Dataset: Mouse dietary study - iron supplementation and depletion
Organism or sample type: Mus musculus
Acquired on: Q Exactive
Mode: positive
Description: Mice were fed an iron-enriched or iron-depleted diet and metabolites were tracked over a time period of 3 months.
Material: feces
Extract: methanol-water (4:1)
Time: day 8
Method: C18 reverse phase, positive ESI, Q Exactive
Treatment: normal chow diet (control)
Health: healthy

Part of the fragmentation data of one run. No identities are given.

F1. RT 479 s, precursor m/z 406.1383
149.0450:27 167.0555:32 223.0638:100 225.0430:75 227.0223:15 281.0512:13 283.0293:3 285.0105:5 297.0827:12 299.0617:60 355.0699:6

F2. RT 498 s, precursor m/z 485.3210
187.0367:72 306.0285:5 306.0649:6 313.2724:9 321.2764:100 485.3166:81

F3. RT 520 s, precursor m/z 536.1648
91.0579:12 149.0449:19 167.0555:28 221.0850:5 223.0638:5 225.0437:6 239.0952:6 281.0510:21 283.0314:6 299.0618:100 344.9762:16 359.0299:9 415.0379:14 503.1049:5

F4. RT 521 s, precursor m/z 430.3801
136.0885:6 149.0966:4 164.0835:42 165.0910:97 166.0949:7 191.1069:4 205.1226:18 306.0768:5 306.1073:5 306.1364:5 430.3803:100

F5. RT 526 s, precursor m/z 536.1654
91.0580:10 149.0450:20 167.0556:24 221.0842:5 223.0636:4 225.0428:5 239.0949:6 281.0510:19 283.0301:7 299.0618:100 344.9766:16 359.0290:8 415.0368:15 503.1086:6

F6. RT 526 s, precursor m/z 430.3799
136.0886:4 137.0966:3 164.0833:43 165.0912:85 166.0947:5 205.1227:10 430.3806:100

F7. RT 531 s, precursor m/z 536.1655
91.0580:9 149.0450:21 167.0556:24 221.0844:4 223.0638:5 225.0431:5 239.0951:7 281.0511:21 283.0306:6 299.0619:100 344.9767:15 359.0288:10 415.0371:13 503.1081:7

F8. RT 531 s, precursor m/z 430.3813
136.0884:5 164.0835:44 165.0912:100 166.0950:8 167.0704:7 168.0742:4 177.0912:3 205.1222:14 430.3806:98

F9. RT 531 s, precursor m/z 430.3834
83.0862:3 136.0885:5 149.0963:3 163.1120:3 164.0835:40 165.0912:95 166.0949:8 167.0707:9 168.0737:4 177.0913:4 205.1224:13 430.3808:100

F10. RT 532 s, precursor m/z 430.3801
136.0887:5 163.1122:3 164.0833:42 165.0912:99 166.0946:10 167.0704:12 168.0735:5 205.1226:14 430.3806:100

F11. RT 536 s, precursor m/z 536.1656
91.0580:9 149.0450:20 167.0556:22 221.0845:5 223.0640:5 225.0429:5 239.0952:7 281.0511:20 283.0309:7 299.0618:100 344.9765:16 359.0287:9 415.0370:15 503.1066:6

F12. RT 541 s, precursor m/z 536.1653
91.0579:12 149.0450:21 167.0556:26 221.0850:5 223.0638:5 225.0427:6 239.0949:7 281.0512:19 283.0309:6 299.0618:100 344.9763:15 359.0285:9 415.0369:16 503.1066:6

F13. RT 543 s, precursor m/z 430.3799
136.0882:6 164.0834:49 165.0911:97 166.0953:6 177.0913:3 205.1226:13 306.0445:7 430.3802:100

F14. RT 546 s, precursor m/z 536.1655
91.0580:11 149.0449:17 167.0554:25 221.0854:3 223.0642:3 225.0440:4 239.0954:8 281.0511:21 283.0311:6 299.0616:100 306.1179:4 344.9767:13 359.0288:9 415.0361:13 503.1073:6

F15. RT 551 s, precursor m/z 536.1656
91.0580:12 149.0449:20 167.0555:25 221.0845:3 223.0627:4 225.0434:4 239.0951:7 281.0508:20 283.0311:6 299.0618:100 306.0840:5 306.1170:4 344.9770:16 359.0275:10 415.0370:15 503.1052:9

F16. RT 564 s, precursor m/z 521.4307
80.0270:6 83.0862:7 165.0912:100 178.8080:7 205.1227:13 306.1418:11 306.1713:15 306.2003:10 427.3568:81 486.8806:7 496.0768:7

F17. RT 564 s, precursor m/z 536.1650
91.0580:10 149.0450:19 167.0557:21 189.9492:3 223.0649:4 225.0439:4 239.0947:5 281.0511:20 283.0309:6 299.0619:100 344.9760:16 359.0297:8 415.0360:19

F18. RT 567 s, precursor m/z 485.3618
143.1072:2 203.0682:12 207.0802:2 263.0453:2 267.2985:3 305.2820:3 305.9930:2 306.0353:9 306.0728:7 326.9946:2 467.3484:17 470.3342:5 485.3604:100
